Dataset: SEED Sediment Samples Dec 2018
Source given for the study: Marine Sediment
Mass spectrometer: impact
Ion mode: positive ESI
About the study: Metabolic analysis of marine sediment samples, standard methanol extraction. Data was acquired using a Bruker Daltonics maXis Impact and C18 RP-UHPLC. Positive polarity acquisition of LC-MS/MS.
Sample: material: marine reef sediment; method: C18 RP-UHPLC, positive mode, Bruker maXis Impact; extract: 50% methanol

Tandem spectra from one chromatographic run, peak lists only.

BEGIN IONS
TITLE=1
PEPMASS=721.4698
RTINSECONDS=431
721.4711 100
END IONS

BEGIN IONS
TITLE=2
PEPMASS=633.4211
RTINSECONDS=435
633.4200 100
631.3768 4
END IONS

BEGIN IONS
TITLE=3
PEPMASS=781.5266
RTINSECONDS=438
781.5281 100
303.2297 2
307.2608 2
304.2368 2
END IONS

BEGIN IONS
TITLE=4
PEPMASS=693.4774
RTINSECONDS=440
693.4779 100
303.2290 2
END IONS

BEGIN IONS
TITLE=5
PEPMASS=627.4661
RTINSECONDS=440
624.0315 100
625.0353 21
241.2133 13
542.0096 10
133.0835 9
541.0071 8
393.9769 7
332.9599 5
186.9595 5
END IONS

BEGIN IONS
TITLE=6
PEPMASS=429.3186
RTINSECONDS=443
429.3178 100
311.2935 31
312.2971 7
END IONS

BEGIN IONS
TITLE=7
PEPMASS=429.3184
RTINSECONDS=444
429.3180 100
311.2935 47
312.2962 11
313.2978 3
END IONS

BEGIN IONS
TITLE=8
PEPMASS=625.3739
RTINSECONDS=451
622.0289 100
623.0327 24
540.0060 11
477.9902 4
558.0157 3
541.0084 3
475.9933 3
393.9692 2
455.9882 2
END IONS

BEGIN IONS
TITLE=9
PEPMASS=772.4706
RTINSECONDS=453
772.4695 100
307.2643 16
308.2602 7
81.0677 5
133.0836 4
177.1106 4
769.4484 4
END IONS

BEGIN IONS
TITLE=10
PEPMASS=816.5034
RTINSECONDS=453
816.4947 100
307.2605 12
750.4383 5
89.0594 4
308.2630 4
109.0985 4
813.9713 3
END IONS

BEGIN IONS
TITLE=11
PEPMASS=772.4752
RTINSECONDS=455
772.4681 100
307.2632 7
133.0844 7
706.4421 5
525.2853 4
769.4781 3
END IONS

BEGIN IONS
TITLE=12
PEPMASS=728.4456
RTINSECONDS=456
728.4415 100
307.2615 13
177.1149 4
662.4047 4
133.0852 3
376.3162 3
END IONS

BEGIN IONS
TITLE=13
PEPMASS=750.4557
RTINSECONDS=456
750.4575 100
307.2627 13
684.9163 7
684.4169 7
308.2625 6
748.9469 6
729.9360 5
END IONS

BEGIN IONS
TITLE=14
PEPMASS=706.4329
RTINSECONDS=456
706.4281 100
307.2640 16
644.0104 8
354.0719 6
703.4593 5
END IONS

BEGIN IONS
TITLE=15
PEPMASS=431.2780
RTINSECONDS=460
431.2787 100
311.2917 30
373.2323 22
120.9751 18
END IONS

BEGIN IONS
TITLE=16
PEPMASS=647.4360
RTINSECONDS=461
647.4339 100
644.4404 12
645.4361 4
END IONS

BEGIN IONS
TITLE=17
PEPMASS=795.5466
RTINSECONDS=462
795.5455 100
794.9950 1
795.4037 1
END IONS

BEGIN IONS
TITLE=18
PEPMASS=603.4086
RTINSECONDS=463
603.4090 100
600.4166 22
601.4246 5
END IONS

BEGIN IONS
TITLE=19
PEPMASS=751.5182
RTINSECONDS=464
751.5190 100
750.4558 1
END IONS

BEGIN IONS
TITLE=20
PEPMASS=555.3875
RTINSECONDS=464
555.3865 100
255.2349 3
256.2308 2
END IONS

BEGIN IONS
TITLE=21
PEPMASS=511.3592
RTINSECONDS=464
511.3596 100
287.0608 1
283.2605 1
256.2608 1
335.2532 1
255.2275 1
257.2674 1
END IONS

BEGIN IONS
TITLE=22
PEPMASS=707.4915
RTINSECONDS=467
707.4899 100
707.3806 3
END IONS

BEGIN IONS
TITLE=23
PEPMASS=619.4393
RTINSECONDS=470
619.4387 100
540.0062 74
477.9893 28
558.0174 27
393.9701 18
455.9870 17
475.9926 17
413.9772 11
415.9731 9
331.9529 9
END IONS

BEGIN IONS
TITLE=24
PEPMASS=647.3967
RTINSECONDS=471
647.3993 100
519.2575 8
307.2647 4
644.0133 4
354.0733 4
80.9461 3
644.8776 3
END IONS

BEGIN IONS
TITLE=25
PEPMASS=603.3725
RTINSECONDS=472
603.3704 100
307.2596 6
308.2644 2
END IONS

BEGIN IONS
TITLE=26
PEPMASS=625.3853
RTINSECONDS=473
622.0285 100
623.0319 24
540.0054 12
477.9896 5
558.0151 3
393.9689 3
475.9924 2
455.9866 2
541.0087 2
END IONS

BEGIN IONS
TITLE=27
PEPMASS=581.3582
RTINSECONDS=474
581.3577 100
307.2612 3
579.3382 2
558.0065 1
133.0906 1
551.3015 1
END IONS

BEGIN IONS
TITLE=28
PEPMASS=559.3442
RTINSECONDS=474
559.3433 100
307.2608 4
89.0584 2
144.0759 2
308.2638 1
133.0824 1
109.0991 1
END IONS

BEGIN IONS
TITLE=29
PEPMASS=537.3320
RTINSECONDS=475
537.3312 100
307.2630 5
89.0582 2
534.8171 2
95.0867 1
284.2902 1
308.2683 1
534.3948 1
183.0729 1
256.2630 1
END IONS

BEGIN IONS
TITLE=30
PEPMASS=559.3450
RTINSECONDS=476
559.3433 100
307.2573 5
END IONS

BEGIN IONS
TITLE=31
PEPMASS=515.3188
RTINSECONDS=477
515.3179 100
512.5025 4
256.2619 3
307.2612 3
95.0838 2
140.0686 2
109.1019 2
283.2605 2
96.0876 1
512.3062 1
END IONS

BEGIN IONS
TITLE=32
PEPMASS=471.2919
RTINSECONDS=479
471.2923 100
307.2633 17
353.2584 10
133.0866 8
END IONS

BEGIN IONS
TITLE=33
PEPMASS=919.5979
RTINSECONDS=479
919.5979 100
307.2622 1
308.2692 1
END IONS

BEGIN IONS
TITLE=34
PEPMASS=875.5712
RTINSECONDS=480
875.5717 100
308.2652 1
307.2645 1
END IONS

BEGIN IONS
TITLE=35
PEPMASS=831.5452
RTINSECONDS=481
831.5446 100
END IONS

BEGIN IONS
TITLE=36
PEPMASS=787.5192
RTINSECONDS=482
787.5184 100
END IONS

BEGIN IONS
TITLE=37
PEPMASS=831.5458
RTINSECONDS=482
831.5456 100
308.2664 1
307.2588 1
354.0772 1
END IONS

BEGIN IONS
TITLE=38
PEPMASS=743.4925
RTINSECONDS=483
743.4921 100
END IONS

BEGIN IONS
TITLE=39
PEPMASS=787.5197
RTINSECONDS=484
787.5170 100
655.4516 4
785.4930 3
END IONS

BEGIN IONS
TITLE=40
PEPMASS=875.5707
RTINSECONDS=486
875.5719 100
307.2589 1
308.2634 1
END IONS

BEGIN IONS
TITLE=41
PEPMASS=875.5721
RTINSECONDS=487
875.5676 100
875.4841 3
END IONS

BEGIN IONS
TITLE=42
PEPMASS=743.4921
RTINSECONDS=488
743.4928 100
743.3146 1
END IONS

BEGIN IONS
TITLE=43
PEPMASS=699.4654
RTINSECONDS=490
699.4660 100
699.3221 1
699.5815 1
END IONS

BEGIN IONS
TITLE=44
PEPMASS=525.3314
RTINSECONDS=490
523.3593 100
525.3333 40
283.2566 3
END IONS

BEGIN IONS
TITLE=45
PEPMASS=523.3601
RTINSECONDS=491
523.3599 100
283.2614 5
END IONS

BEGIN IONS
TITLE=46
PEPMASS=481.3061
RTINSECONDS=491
481.3049 100
479.3339 49
283.2608 27
END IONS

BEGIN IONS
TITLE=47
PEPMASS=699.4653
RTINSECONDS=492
699.4653 100
644.0092 2
END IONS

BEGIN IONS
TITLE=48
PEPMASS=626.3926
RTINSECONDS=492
623.0316 100
624.0338 24
626.3898 15
541.0109 10
622.0254 4
559.0195 4
478.9919 4
542.0088 2
540.0084 2
END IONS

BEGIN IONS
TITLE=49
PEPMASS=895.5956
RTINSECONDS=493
895.5986 100
283.2610 2
284.2644 1
349.7971 1
END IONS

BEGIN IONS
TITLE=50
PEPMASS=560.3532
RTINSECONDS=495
560.3525 100
309.2762 9
310.2806 3
307.2628 2
80.9462 1
133.0843 1
135.1163 1
END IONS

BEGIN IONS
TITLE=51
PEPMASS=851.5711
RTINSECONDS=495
851.5714 100
284.2678 2
283.2596 1
849.5490 1
END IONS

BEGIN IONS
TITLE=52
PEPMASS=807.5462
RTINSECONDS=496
807.5444 100
284.2674 1
283.2630 1
END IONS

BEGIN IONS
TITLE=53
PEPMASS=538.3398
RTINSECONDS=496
538.3395 100
309.2804 9
310.2821 3
311.2928 3
284.2892 2
121.0995 1
329.0892 1
283.2594 1
133.0842 1
256.2631 1
END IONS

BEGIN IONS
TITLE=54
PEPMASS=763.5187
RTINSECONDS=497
763.5188 100
284.2654 1
END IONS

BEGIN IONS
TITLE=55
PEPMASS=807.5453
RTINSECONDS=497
807.5466 100
516.3243 2
END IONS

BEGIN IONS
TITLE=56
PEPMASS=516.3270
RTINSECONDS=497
516.3266 100
309.2768 11
310.2816 4
513.5104 1
513.3188 1
69.0695 1
311.2863 1
133.0864 1
END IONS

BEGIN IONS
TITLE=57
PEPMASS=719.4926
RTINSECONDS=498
719.4923 100
284.2624 1
END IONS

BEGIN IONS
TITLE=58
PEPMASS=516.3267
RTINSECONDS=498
516.3251 100
309.2816 8
257.2650 5
284.2742 2
END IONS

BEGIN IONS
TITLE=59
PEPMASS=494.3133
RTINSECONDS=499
494.3128 100
309.2764 13
END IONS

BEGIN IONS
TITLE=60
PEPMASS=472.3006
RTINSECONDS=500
472.2975 100
309.2803 18
354.0719 9
174.0674 8
END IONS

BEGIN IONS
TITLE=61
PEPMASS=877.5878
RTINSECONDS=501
877.5872 100
310.2811 1
309.2804 1
END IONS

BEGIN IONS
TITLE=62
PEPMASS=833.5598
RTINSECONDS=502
833.5599 100
309.2773 1
END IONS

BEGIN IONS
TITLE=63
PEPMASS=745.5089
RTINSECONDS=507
745.5064 100
401.2971 3
END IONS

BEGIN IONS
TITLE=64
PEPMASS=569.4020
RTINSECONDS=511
569.4005 100
311.2961 7
284.2965 5
312.3288 4
END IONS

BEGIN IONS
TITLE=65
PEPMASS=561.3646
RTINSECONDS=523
561.3580 100
559.1262 9
311.2950 7
559.5175 5
559.4066 3
END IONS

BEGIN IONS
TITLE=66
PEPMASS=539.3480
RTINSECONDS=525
539.3477 100
311.2939 19
256.2616 10
282.2783 9
283.2638 8
184.8882 5
284.2939 3
537.2593 3
355.0660 3
END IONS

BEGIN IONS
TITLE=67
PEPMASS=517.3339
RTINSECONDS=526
517.3355 100
311.2917 11
184.8868 7
515.3633 6
END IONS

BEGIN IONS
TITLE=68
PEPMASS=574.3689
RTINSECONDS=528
574.3685 100
337.3098 9
572.0366 4
END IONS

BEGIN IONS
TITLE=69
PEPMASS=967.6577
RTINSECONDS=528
967.6552 100
END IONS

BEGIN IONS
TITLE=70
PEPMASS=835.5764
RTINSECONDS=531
835.5751 100
833.5571 2
312.2955 1
311.2971 1
END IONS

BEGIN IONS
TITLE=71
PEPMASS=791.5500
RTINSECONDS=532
791.5511 100
789.5386 5
140.0670 1
END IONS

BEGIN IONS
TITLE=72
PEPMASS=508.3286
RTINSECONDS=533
508.3271 100
256.2602 83
283.2589 37
184.8862 28
END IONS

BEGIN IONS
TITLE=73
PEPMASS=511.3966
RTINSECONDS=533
511.3974 100
256.2628 26
283.2614 13
257.2635 5
508.8388 4
184.8864 4
311.2984 4
274.2710 3
END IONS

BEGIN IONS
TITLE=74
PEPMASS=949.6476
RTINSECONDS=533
949.6471 100
337.3165 3
END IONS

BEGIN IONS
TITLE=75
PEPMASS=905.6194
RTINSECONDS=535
905.6187 100
338.3118 2
END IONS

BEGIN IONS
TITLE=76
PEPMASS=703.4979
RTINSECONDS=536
703.4971 100
184.8899 1
312.2939 1
END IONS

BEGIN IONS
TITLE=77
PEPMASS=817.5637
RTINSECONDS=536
817.5656 100
337.3051 1
140.0666 1
338.3143 1
546.6403 1
284.8112 1
END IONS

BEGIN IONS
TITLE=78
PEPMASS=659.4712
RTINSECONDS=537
659.4709 100
302.8014 2
END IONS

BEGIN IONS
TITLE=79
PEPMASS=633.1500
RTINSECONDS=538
633.1506 100
357.0698 7
356.0695 5
355.0701 5
223.0653 3
281.0482 3
225.0607 2
311.2891 2
269.0005 2
373.0998 2
END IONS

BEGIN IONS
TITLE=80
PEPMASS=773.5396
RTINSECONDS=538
773.5401 100
633.1520 2
635.1463 1
401.7328 1
771.5202 1
END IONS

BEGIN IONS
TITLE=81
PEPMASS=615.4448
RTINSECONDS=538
615.4442 100
356.0699 8
357.0657 6
355.0690 5
285.0117 3
224.0612 3
73.0473 2
372.1010 2
266.9961 2
359.0302 1
END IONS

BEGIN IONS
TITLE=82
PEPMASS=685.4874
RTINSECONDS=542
685.4857 100
140.0690 5
END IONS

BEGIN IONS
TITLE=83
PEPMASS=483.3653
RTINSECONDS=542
483.3665 100
184.8877 14
481.2616 6
200.1980 5
END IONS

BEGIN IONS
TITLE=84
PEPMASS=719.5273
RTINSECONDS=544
719.5267 100
284.8136 2
140.0656 2
133.0865 2
162.9110 2
190.9006 2
717.4222 1
END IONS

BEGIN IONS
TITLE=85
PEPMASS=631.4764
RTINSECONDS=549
631.4753 100
END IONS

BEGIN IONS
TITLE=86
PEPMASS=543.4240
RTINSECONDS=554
543.4227 100
540.5397 11
541.5469 5
256.2611 5
311.2909 4
283.2621 4
284.2957 4
184.8863 3
285.3024 2
312.2906 2
END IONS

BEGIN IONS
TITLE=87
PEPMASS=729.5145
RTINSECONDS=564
729.5124 100
685.4343 11
686.4454 5
184.8869 4
190.8983 3
140.0660 3
504.6675 3
END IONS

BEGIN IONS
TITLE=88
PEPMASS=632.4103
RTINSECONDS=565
632.4103 100
284.8148 8
233.1537 7
184.8865 6
227.2007 6
END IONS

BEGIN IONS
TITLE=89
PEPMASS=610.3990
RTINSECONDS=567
610.3956 100
227.2003 12
284.8118 3
184.8892 2
162.9043 2
355.0698 2
END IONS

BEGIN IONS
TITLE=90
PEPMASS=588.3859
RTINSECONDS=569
588.3829 100
227.1985 12
558.0167 7
393.9708 3
586.0435 2
184.8871 2
284.8153 2
107.9677 1
END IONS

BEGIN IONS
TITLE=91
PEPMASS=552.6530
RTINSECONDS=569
550.6246 100
282.2779 18
296.2522 11
313.2878 7
295.2737 6
537.3410 5
END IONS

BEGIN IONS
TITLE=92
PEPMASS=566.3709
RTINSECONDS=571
566.3703 100
227.1993 6
311.2921 5
284.2921 3
282.2755 3
283.2617 2
563.3770 2
184.8879 2
310.3151 2
228.2037 2
END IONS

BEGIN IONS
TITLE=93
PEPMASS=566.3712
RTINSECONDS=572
566.3702 100
282.2747 6
310.3078 5
284.2923 5
312.3261 4
283.2602 4
311.2944 4
80.9465 4
227.1975 2
342.7739 2
END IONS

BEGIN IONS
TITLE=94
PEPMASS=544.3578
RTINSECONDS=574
544.3571 100
227.1983 4
284.8114 4
97.0247 2
END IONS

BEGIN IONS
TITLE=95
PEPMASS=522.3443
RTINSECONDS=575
522.3444 100
227.1987 10
190.9004 9
82.9430 7
END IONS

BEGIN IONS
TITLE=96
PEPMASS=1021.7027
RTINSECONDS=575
1021.7040 100
227.2001 4
284.8105 1
228.2020 1
344.7701 1
END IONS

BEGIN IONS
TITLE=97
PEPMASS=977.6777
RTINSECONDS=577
977.6761 100
227.1989 2
228.2065 1
284.8142 1
285.8105 1
END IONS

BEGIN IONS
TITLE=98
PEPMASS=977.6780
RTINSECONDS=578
977.6769 100
227.1997 2
284.8118 1
228.2072 1
190.9006 1
END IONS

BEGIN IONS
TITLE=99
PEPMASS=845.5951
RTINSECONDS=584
845.5973 100
227.2008 1
END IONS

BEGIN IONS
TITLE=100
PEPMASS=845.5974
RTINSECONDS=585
845.5975 100
227.1993 1
228.2048 1
END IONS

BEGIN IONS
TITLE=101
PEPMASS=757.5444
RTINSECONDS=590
757.5446 100
END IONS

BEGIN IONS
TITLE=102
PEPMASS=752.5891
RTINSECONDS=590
227.1990 100
228.2023 13
752.5807 6
709.3736 4
711.3797 3
710.3937 3
END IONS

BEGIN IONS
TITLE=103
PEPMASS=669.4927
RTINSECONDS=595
669.4915 100
284.8136 1
END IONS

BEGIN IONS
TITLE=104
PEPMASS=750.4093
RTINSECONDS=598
709.3820 100
711.3809 59
710.3828 50
712.3821 21
190.9033 2
284.8140 2
709.2831 2
713.3835 2
80.9460 2
END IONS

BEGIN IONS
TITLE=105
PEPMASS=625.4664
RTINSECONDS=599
622.0287 100
625.4651 67
623.0316 24
540.0069 13
477.9886 5
558.0165 4
475.9929 3
541.0087 3
393.9705 3
455.9865 3
END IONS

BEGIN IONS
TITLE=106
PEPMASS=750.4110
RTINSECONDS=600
709.3798 100
711.3811 55
710.3850 46
712.3824 21
713.3904 6
693.3474 2
80.9474 2
END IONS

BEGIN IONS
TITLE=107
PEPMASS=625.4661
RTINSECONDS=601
622.0287 100
623.0311 24
540.0049 12
477.9887 5
558.0176 4
393.9689 3
541.0065 3
475.9925 2
455.9883 2
END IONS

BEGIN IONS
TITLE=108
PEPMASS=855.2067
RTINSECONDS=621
855.2085 100
355.0693 19
357.0715 12
356.0698 9
371.0979 8
190.9009 6
300.0638 6
299.0625 5
372.0981 5
431.0839 4
END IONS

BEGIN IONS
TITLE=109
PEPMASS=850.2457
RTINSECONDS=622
355.0695 100
356.0725 40
371.0982 33
223.0617 31
359.0269 25
281.0513 20
299.0647 19
341.0128 18
357.0651 16
372.1006 16
END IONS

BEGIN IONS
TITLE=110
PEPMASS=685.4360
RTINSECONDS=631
685.4366 100
190.9007 9
80.9484 6
256.8176 4
682.3627 4
END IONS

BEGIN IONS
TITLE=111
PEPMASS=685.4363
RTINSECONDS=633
685.4362 100
213.0099 4
END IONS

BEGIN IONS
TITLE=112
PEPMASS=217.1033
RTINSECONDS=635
217.1034 100
133.9311 16
135.9240 12
80.9478 8
92.9016 5
END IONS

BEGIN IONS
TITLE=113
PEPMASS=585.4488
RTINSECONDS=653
585.4480 100
80.9472 4
529.3823 4
158.9631 3
184.8877 3
530.3932 2
558.0142 2
284.8126 1
END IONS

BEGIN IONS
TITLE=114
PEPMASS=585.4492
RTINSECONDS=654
585.4507 100
158.9626 8
80.9479 8
90.9759 6
82.9452 6
299.1190 6
132.9890 4
162.9932 4
582.2753 4
558.0126 4
END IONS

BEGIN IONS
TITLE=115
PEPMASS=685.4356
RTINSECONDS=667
685.4355 100
END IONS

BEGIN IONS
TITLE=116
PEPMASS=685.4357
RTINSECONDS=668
685.4360 100
END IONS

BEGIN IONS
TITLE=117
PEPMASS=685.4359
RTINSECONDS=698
685.4356 100
216.9232 5
218.9192 2
158.9624 2
177.0860 1
683.5662 1
END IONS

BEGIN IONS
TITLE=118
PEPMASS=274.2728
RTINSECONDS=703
274.2729 100
256.2616 24
133.9297 9
254.2438 9
212.2383 9
148.0882 7
106.0847 6
230.2475 6
80.9467 6
135.9263 5
END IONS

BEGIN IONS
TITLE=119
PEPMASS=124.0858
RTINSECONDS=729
124.0852 100
122.0952 33
83.0587 29
121.0868 10
79.0543 8
107.0639 5
106.0626 4
64.9267 4
84.0638 3
END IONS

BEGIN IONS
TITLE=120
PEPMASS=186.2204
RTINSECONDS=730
186.2205 100
74.0954 10
172.0831 7
118.9649 6
145.0741 6
116.9724 6
142.1579 6
107.0599 5
72.0818 5
126.9661 5
END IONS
